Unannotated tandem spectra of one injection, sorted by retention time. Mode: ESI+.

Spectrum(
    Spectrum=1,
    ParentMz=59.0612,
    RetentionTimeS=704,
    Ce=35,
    mz=[59.0349, 59.0612, 59.0866],
    intensity=[1, 100, 1]
)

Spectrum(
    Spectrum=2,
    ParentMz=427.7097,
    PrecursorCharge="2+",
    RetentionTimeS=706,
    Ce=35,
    mz=[61.4455, 70.0659, 84.0814, 90.0557, 102.0558, 129.1027, 136.0618, 147.1129, 155.0451, 203.7345, 203.7447, 244.1661, 248.1133, 294.1197, 301.1873, 304.8656, 304.8844, 311.1473, 329.1947, 372.2240, 386.1793, 411.2104, 418.7047, 427.7097, 483.1962, 484.1992, 554.2318, 611.2498],
    intensity=[10, 100, 37, 10, 11, 31, 36, 17, 12, 15, 13, 27, 12, 10, 19, 28, 14, 17, 13, 31, 15, 12, 10, 99, 48, 16, 13, 18]
)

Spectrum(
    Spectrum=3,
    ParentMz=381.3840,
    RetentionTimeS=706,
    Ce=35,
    mz=[70.0659, 84.0453, 84.0815, 87.0276, 102.0556, 129.1029, 133.1232, 141.0660, 237.1443, 247.3115, 282.8823, 304.8646, 304.8823, 343.9904],
    intensity=[100, 33, 93, 36, 56, 81, 38, 44, 34, 32, 62, 77, 44, 37]
)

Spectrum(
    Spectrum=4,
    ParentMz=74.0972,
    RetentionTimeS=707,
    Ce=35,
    mz=[51.1757, 53.9767, 56.0503, 56.5190, 56.7880, 57.0343, 58.6015, 61.4244, 61.6787, 63.0133, 63.8907, 66.5615, 74.0972],
    intensity=[2, 2, 5, 1, 2, 2, 2, 2, 2, 1, 2, 2, 100]
)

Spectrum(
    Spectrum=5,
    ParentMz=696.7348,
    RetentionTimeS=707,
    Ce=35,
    mz=[410.2405, 444.2088, 458.2258, 466.7375, 470.1880, 511.2736, 523.2810, 523.7805, 561.2880, 572.3030, 572.8149, 573.3157, 573.8186, 600.3138, 622.3518, 622.8498, 623.3517, 667.3552, 672.8734, 673.3741, 687.3024, 689.3825],
    intensity=[21, 21, 15, 40, 43, 17, 75, 37, 58, 17, 100, 52, 21, 15, 56, 26, 20, 16, 19, 32, 15, 34]
)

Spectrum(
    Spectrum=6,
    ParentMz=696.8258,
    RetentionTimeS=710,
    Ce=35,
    mz=[400.7105, 415.1817, 466.7378, 467.2391, 470.1872, 500.2689, 515.2811, 517.2263, 520.9365, 523.2801, 523.7814, 543.2756, 561.2866, 562.2896, 572.8144, 573.3163, 573.8172, 622.3477, 622.8500, 623.3502, 667.2451, 667.3497, 672.8726, 673.3735, 689.3804],
    intensity=[15, 16, 32, 22, 27, 12, 13, 15, 20, 49, 21, 14, 43, 14, 100, 58, 28, 41, 36, 20, 12, 12, 44, 27, 29]
)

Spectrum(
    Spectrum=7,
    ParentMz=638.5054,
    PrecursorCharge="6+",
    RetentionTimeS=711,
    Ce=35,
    mz=[304.8741, 362.5725, 400.4513, 419.3524, 440.0657, 542.8071, 572.8146, 836.2728, 846.4042, 1144.6285, 1244.6636, 1677.2594, 1677.5460, 1873.3175, 1890.0673, 2356.0801, 2763.2991, 3329.6641],
    intensity=[100, 10, 10, 11, 11, 11, 16, 14, 11, 11, 13, 38, 73, 12, 12, 32, 12, 19]
)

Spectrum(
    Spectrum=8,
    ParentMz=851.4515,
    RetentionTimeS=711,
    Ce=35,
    mz=[470.1892, 561.2878, 652.2567, 690.3885, 747.9058, 829.3292, 830.1158, 830.4496, 830.7746, 830.8862, 831.4456, 836.8546, 845.1706, 846.2191, 849.4500, 851.4522],
    intensity=[53, 52, 26, 26, 25, 32, 32, 27, 59, 29, 35, 27, 35, 24, 38, 100]
)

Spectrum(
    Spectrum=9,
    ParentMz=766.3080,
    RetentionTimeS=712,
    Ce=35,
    mz=[415.1815, 466.7380, 470.1876, 523.2791, 523.7814, 561.2879, 572.8133, 573.3152, 622.3490, 622.8514, 652.2555, 672.8726, 673.3702, 689.3812, 739.5253, 744.5956, 746.5002, 746.7012, 747.9031, 748.0004],
    intensity=[32, 25, 43, 55, 24, 100, 75, 73, 55, 35, 25, 31, 38, 47, 26, 27, 25, 25, 43, 53]
)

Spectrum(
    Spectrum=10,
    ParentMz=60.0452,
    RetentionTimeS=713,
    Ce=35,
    mz=[59.0354, 59.0612, 60.0452, 60.0565, 60.0582, 60.0646, 60.0817],
    intensity=[1, 100, 12, 5, 2, 4, 2]
)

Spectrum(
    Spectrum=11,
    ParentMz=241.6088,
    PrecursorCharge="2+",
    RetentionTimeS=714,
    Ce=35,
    mz=[61.4962, 66.6178, 72.0815, 74.0066, 84.0451, 84.0815, 99.4807, 120.0116, 125.1078, 126.0916, 130.0500, 142.9482, 143.7403, 151.1232, 152.3309, 169.0972, 171.1131, 183.1134, 192.0325, 197.1653, 201.0698, 203.0855, 220.1121, 225.1599, 274.1592, 291.1854, 306.2188, 424.2621],
    intensity=[8, 6, 18, 9, 21, 9, 7, 10, 27, 9, 11, 12, 6, 11, 7, 15, 100, 27, 20, 16, 8, 7, 6, 53, 14, 11, 8, 6]
)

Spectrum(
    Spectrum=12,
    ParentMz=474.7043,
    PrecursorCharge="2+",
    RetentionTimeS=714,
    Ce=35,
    mz=[66.3819, 66.4120, 69.1768, 70.0658, 74.0608, 78.7475, 84.0450, 84.0814, 101.0714, 102.0554, 127.0868, 129.1025, 130.0504, 141.0660, 144.8758, 158.0925, 159.0764, 175.1192, 187.0714, 270.1091, 288.1193, 290.1464, 304.8799, 347.1682, 458.2011, 604.2717, 661.2935, 813.6375],
    intensity=[18, 19, 21, 59, 44, 19, 55, 31, 18, 58, 36, 31, 23, 78, 19, 31, 84, 100, 79, 19, 20, 25, 23, 53, 19, 19, 29, 19]
)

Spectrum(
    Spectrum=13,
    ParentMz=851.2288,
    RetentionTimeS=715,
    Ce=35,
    mz=[470.1899, 471.1911, 561.2890, 652.2596, 689.3829, 763.3964, 779.2546, 798.4333, 814.8949, 815.3963, 818.4291, 826.5506, 827.1006, 828.8840, 829.4341, 830.5565, 830.7742, 831.1112, 831.4462, 844.5935, 845.1703, 845.5979],
    intensity=[87, 90, 82, 51, 85, 52, 55, 58, 71, 78, 66, 58, 52, 50, 51, 58, 100, 70, 89, 53, 67, 64]
)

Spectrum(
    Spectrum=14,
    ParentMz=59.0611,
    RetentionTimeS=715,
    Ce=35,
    mz=[59.0346, 59.0363, 59.0612, 59.0869],
    intensity=[1, 1, 100, 1]
)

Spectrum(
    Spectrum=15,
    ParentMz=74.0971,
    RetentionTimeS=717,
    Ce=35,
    mz=[52.7920, 53.6643, 56.0503, 57.0343, 57.5458, 61.3200, 61.3800, 61.4552, 63.7952, 66.4188, 66.4254, 66.4478, 68.1827, 69.1281, 69.2549, 69.3317, 74.0971],
    intensity=[2, 2, 6, 2, 1, 2, 2, 2, 2, 2, 2, 1, 2, 2, 2, 2, 100]
)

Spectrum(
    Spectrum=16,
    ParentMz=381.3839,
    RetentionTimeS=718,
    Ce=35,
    mz=[61.0376, 64.0223, 70.0659, 74.0608, 84.0451, 84.0815, 95.0251, 102.0554, 111.1397, 129.1026, 142.0501, 158.0931, 170.0447, 175.1193, 190.2020, 206.2359, 238.0857, 304.8700, 324.8783],
    intensity=[31, 34, 92, 50, 42, 64, 34, 40, 28, 41, 100, 34, 52, 75, 38, 36, 32, 80, 34]
)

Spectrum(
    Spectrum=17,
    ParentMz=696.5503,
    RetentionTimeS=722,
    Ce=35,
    mz=[415.1833, 466.7394, 470.1891, 480.2448, 523.2809, 523.7819, 541.8990, 543.2828, 561.2879, 562.2965, 572.8147, 573.2527, 573.3160, 573.8168, 574.8212, 605.2551, 622.3498, 622.8527, 623.3480, 638.3367, 657.3542, 672.8722, 673.3777, 689.3811],
    intensity=[33, 26, 37, 17, 62, 28, 19, 17, 45, 20, 100, 18, 68, 35, 22, 23, 74, 38, 24, 20, 21, 18, 32, 34]
)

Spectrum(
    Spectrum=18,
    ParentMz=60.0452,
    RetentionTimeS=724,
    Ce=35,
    mz=[59.0612, 60.0452, 60.0564, 60.0645, 60.0816],
    intensity=[100, 10, 5, 5, 1]
)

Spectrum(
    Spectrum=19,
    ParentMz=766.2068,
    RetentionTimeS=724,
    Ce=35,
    mz=[415.1813, 470.1884, 471.1909, 523.2806, 523.7805, 561.2877, 572.8152, 573.3149, 622.3472, 622.8476, 689.3820, 716.2898, 739.3981, 739.5244, 739.7724, 739.8987],
    intensity=[34, 71, 33, 57, 39, 100, 96, 63, 60, 32, 42, 31, 33, 38, 35, 46]
)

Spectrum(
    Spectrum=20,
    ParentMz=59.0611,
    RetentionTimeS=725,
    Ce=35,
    mz=[59.0612],
    intensity=[100]
)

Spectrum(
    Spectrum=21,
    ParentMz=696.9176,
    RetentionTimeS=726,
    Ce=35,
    mz=[415.1847, 466.7411, 470.1899, 523.2816, 523.7822, 561.2894, 562.2910, 572.8152, 573.3174, 574.3195, 622.3495, 622.8521, 623.3549, 634.3656, 672.8716, 673.3735, 676.6346, 689.3818],
    intensity=[16, 24, 35, 37, 34, 35, 19, 100, 33, 20, 41, 21, 24, 17, 40, 26, 15, 26]
)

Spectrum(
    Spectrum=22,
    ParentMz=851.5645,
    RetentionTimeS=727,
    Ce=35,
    mz=[470.1884, 523.2135, 543.9653, 561.2872, 622.2854, 689.3783, 820.3226, 829.4540, 830.8892, 831.1193, 831.3290, 831.4332, 835.4709, 845.1727, 845.5973, 849.3466, 849.4511, 851.5621],
    intensity=[100, 61, 39, 82, 41, 60, 41, 58, 94, 41, 93, 39, 44, 59, 66, 63, 95, 59]
)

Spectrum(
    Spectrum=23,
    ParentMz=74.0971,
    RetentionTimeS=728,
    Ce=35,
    mz=[56.0503, 57.0341, 61.2813, 63.7139, 66.3700, 66.4747, 66.4821, 69.2297, 69.2447, 72.2197, 74.0972],
    intensity=[5, 2, 1, 2, 2, 2, 1, 2, 2, 2, 100]
)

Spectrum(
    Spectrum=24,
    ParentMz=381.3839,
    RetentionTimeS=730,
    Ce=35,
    mz=[57.0841, 70.0660, 74.0608, 84.0451, 84.0815, 129.1025, 151.9056, 265.9497, 282.8821],
    intensity=[31, 100, 47, 37, 70, 52, 30, 34, 38]
)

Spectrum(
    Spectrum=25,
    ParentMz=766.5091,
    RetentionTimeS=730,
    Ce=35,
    mz=[408.1883, 444.2112, 470.1884, 511.2740, 523.2805, 561.2888, 572.8154, 573.3139, 622.3497, 622.8472, 672.8716, 689.3854, 712.8058, 722.9633, 744.0981, 747.9075, 748.0989, 748.3021, 763.3974],
    intensity=[36, 42, 73, 46, 93, 99, 100, 60, 62, 35, 48, 59, 33, 31, 46, 33, 92, 50, 33]
)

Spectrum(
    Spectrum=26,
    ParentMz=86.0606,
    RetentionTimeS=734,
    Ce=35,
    mz=[52.9576, 58.0660, 68.0252, 69.0342, 86.0607],
    intensity=[5, 7, 7, 46, 100]
)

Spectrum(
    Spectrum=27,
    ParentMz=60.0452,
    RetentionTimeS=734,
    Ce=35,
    mz=[59.0349, 59.0612, 59.0867, 60.0452, 60.0564, 60.0645, 60.0816],
    intensity=[1, 100, 1, 12, 6, 4, 1]
)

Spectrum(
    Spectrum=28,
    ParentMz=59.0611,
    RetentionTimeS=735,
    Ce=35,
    mz=[59.0351, 59.0612, 59.0863],
    intensity=[1, 100, 1]
)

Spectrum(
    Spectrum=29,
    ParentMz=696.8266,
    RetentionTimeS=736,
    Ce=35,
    mz=[431.8365, 467.2370, 517.2312, 520.9908, 523.2798, 523.7806, 561.2885, 572.8134, 573.3152, 573.8162, 602.0104, 622.3489, 622.8489, 623.3511, 673.3734, 685.3782, 689.3779],
    intensity=[23, 24, 30, 23, 44, 37, 49, 100, 42, 35, 23, 50, 29, 26, 31, 29, 38]
)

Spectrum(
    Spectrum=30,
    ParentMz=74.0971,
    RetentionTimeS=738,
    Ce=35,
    mz=[51.0171, 51.7739, 52.8642, 53.3746, 54.8069, 56.0504, 59.1001, 66.5318, 66.7451, 69.2444, 74.0972],
    intensity=[1, 1, 1, 1, 2, 5, 1, 2, 1, 1, 100]
)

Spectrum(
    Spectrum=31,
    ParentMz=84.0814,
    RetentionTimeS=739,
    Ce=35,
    mz=[56.0358, 56.0503, 63.9486, 79.0645, 84.0815],
    intensity=[3, 17, 3, 3, 100]
)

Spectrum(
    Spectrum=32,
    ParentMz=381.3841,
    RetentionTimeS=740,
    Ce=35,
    mz=[56.9408, 59.0812, 63.9789, 63.9808, 70.0660, 71.0411, 84.0814, 110.0721, 129.1027, 158.0643, 218.1713, 304.8756],
    intensity=[50, 60, 51, 49, 94, 49, 57, 52, 69, 48, 55, 100]
)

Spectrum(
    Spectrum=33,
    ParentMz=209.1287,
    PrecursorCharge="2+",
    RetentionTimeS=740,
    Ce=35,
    mz=[54.2421, 57.8559, 59.2937, 59.3178, 61.6414, 70.0659, 72.3569, 72.7375, 84.0814, 113.5543, 117.5093, 125.0713, 136.4662, 148.5607, 153.0659, 154.0739, 161.1606, 164.0704, 168.5047, 170.3423, 181.1340, 183.6538, 209.1287, 220.9406, 315.9165, 345.9727, 398.0385, 403.7408],
    intensity=[1, 1, 1, 1, 1, 6, 1, 1, 9, 1, 1, 21, 1, 1, 2, 3, 1, 2, 1, 1, 6, 1, 100, 1, 1, 1, 1, 1]
)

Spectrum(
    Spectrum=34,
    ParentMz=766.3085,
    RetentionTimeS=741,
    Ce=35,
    mz=[466.7379, 467.2411, 470.1905, 523.2825, 523.7820, 551.6074, 561.2891, 572.8134, 573.3178, 576.6391, 671.3439, 672.8716, 734.2988, 737.1482, 746.1986, 747.8045, 747.9016, 748.0988, 748.4034, 755.1442],
    intensity=[40, 39, 48, 79, 39, 33, 78, 71, 69, 31, 37, 45, 37, 39, 47, 50, 100, 41, 53, 39]
)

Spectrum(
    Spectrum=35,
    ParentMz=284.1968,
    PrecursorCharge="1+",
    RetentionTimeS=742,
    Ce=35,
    mz=[52.9029, 52.9319, 55.0626, 72.8944, 138.1559, 146.0277, 193.1341, 239.1398, 247.7478],
    intensity=[26, 26, 27, 28, 30, 39, 38, 100, 28]
)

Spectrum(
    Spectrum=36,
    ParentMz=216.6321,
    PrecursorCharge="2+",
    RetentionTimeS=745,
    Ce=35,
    mz=[58.5696, 63.6891, 64.2258, 66.9419, 66.9572, 69.8531, 70.0660, 72.8687, 76.0018, 81.8995, 84.0452, 84.0815, 86.8350, 92.5621, 97.0290, 102.0557, 114.0921, 114.4135, 118.9615, 129.1026, 154.0342, 175.1195, 188.4617, 189.0873, 208.1190, 304.1624, 304.8585, 304.8812],
    intensity=[11, 13, 13, 12, 16, 14, 18, 12, 13, 14, 22, 100, 12, 12, 11, 25, 18, 13, 11, 14, 14, 50, 12, 31, 11, 31, 37, 73]
)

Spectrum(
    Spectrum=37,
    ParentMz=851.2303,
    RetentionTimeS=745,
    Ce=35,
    mz=[430.9895, 470.1908, 515.2778, 561.2900, 746.7403, 831.2210, 836.3290, 844.4494, 849.4542, 851.2308],
    intensity=[33, 46, 40, 49, 44, 45, 40, 38, 73, 100]
)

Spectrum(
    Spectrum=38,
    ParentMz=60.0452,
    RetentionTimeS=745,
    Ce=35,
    mz=[59.0297, 59.0612, 60.0452, 60.0564, 60.0646, 60.0816],
    intensity=[1, 100, 11, 5, 4, 1]
)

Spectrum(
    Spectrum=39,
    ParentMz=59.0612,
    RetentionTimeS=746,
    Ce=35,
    mz=[58.0659, 59.0612],
    intensity=[1, 100]
)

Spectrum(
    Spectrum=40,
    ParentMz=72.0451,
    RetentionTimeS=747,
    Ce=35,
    mz=[54.0347, 55.0551, 56.0503, 57.0581, 72.0452],
    intensity=[23, 8, 4, 4, 100]
)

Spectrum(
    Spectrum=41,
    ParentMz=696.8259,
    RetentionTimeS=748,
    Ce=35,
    mz=[466.7403, 468.2451, 523.2815, 561.2908, 572.8140, 622.8551, 689.3846],
    intensity=[68, 66, 64, 72, 100, 69, 58]
)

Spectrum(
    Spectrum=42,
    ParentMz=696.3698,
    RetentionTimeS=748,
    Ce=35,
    mz=[424.5183, 523.2798, 561.2841, 572.8140, 582.3260, 611.9078, 622.3477, 683.0245],
    intensity=[42, 62, 40, 100, 36, 41, 66, 38]
)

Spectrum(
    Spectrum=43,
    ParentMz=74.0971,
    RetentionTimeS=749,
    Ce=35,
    mz=[56.0504, 61.1953, 61.2144, 61.2284, 61.2842, 61.3142, 66.3270, 66.3305, 66.4239, 66.7870, 66.8453, 69.1184, 69.2276, 74.0972],
    intensity=[5, 2, 2, 2, 2, 2, 2, 1, 2, 2, 2, 2, 2, 100]
)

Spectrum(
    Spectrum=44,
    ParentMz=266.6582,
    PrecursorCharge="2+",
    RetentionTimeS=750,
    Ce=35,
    mz=[57.0846, 57.1151, 72.0816, 78.2270, 84.0815, 98.0606, 98.9715, 99.9993, 102.0558, 108.2942, 115.8527, 116.0710, 128.0707, 129.1028, 130.0866, 137.1075, 159.1620, 175.1195, 212.0922, 212.1039, 221.1654, 230.1039, 241.1282, 248.1131, 250.6071, 358.3919, 373.5140, 491.6696],
    intensity=[9, 11, 13, 10, 100, 11, 10, 10, 10, 10, 11, 21, 18, 36, 14, 49, 11, 10, 10, 16, 92, 24, 10, 74, 10, 11, 10, 14]
)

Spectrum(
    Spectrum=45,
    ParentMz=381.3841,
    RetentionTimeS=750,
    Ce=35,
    mz=[52.8972, 56.9306, 66.0728, 70.0659, 84.0814, 175.1654],
    intensity=[48, 59, 54, 53, 100, 46]
)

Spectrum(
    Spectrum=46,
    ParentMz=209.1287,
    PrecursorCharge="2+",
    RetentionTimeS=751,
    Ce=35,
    mz=[70.0659, 84.0815, 125.0713, 153.0659, 154.0741, 181.1339, 209.1287],
    intensity=[5, 7, 21, 2, 3, 7, 100]
)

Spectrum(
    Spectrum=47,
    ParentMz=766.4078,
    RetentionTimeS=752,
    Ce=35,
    mz=[422.6978, 470.1906, 523.2820, 561.2889, 572.8132, 576.9635, 605.8970, 731.3921, 737.3973, 741.6927, 747.9069, 763.6602],
    intensity=[55, 74, 63, 76, 100, 61, 58, 58, 67, 78, 68, 59]
)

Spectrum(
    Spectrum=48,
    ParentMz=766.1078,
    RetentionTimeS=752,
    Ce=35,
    mz=[401.3253, 481.0751, 488.5356, 498.5217, 517.9758, 523.2801, 561.2884, 572.8157, 622.3490, 707.6598, 746.6025, 747.9084, 748.6058, 764.2731],
    intensity=[32, 29, 30, 32, 34, 60, 93, 100, 47, 35, 46, 47, 36, 39]
)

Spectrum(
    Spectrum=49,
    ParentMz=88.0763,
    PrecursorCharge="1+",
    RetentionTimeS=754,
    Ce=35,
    mz=[63.9344, 70.0659, 72.0452, 84.9141, 88.0764],
    intensity=[1, 5, 14, 1, 100]
)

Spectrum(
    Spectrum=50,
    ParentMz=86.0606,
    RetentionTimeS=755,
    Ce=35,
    mz=[59.0249, 69.0343, 75.8985, 86.0607],
    intensity=[5, 35, 5, 100]
)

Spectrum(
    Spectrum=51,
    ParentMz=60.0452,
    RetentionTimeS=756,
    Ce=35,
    mz=[59.0352, 59.0612, 60.0452, 60.0565, 60.0646, 60.0816],
    intensity=[1, 100, 12, 6, 4, 1]
)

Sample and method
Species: Bacteroides fragilis
Mass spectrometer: Thermo Q-Exactive HF
Sample: treatment: 13C-labelled inulin tracer; material: microbial cells; time: 24 h; strain: ATCC 25285; method: HILIC-HRMS; sample source: Bacteroides fragilis cells
Project: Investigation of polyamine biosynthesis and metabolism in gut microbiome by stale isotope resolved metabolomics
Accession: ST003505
